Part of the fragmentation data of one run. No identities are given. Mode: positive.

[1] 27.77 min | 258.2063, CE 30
- 256.0143 100
- 151.8535 93
- 213.0612 93
- 155.1852 92
- 166.1731 89
- 85.1066 87
- 108.9993 87
- 80.8970 86
- 50.0133 83

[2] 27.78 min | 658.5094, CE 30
- 89.0600 100
- 265.8784 73
- 160.0116 73
- 133.0855 72
- 628.2942 69
- 141.1236 67
- 311.8119 67
- 546.1279 67
- 361.6896 67
- 51.0175 66
- 105.1232 65
- 459.9773 62
- 154.9907 58

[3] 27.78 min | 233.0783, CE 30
- 214.8298 100
- 233.0780 77
- 214.8194 51
- 213.1692 42
- 214.8761 38
- 167.9095 37
- 110.8562 35
- 59.9044 34
- 56.9465 34
- 80.0825 34
- 61.9005 32

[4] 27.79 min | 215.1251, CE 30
- 215.1253 100
- 205.0741 19
- 135.0311 16
- 124.8286 16
- 205.0150 16
- 139.1805 15
- 116.8650 14
- 64.9029 14

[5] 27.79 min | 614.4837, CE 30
- 89.0600 100
- 133.0857 87
- 302.7993 62
- 302.7825 59
- 428.6913 49
- 558.9688 48
- 154.0352 46
- 216.9780 44
- 153.2013 40
- 92.0065 39

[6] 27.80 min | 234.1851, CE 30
- 234.1849 100
- 63.9517 9
- 230.8064 8
- 143.9501 8
- 206.1431 8
- 218.2687 7
- 214.2702 7

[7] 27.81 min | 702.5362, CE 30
- 302.7945 100
- 89.0600 82
- 133.0858 70
- 651.6726 56
- 190.1332 53
- 140.0575 51
- 336.9163 50
- 582.7245 49
- 307.1130 47
- 149.8087 46
- 300.9852 46

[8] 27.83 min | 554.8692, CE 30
- 89.1082 100
- 198.0390 85
- 234.8781 79
- 56.0844 78
- 283.8608 77
- 266.9617 77

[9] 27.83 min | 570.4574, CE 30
- 133.0857 100
- 302.7935 71
- 89.0600 63
- 421.1962 43
- 462.2591 40
- 283.8706 37
- 75.8946 36
- 256.7196 32
- 75.9676 31
- 53.9620 30

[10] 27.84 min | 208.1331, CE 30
- 84.9601 100
- 125.9862 47
- 143.9964 37
- 208.1326 23
- 167.0126 13
- 102.9705 12
- 190.1220 11
- 186.0433 8
- 163.0271 6
- 190.1591 5
- 145.0170 5

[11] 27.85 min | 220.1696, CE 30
- 220.1691 100
- 51.9899 7
- 61.9766 7

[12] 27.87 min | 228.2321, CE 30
- 228.2317 100
- 149.0596 45
- 205.0397 26
- 216.0786 18
- 135.0583 16
- 116.0391 16
- 220.9489 14

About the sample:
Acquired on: Thermo Q Exactive HF-X Orbitrap
Run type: pooled QC
Method: data-dependent MS2, positive mode
Run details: material: Hep3B Cells; chromatography: Reversed phase; Thermo Accucore C30 (150 x 2.1mm,2.6um)
Dataset: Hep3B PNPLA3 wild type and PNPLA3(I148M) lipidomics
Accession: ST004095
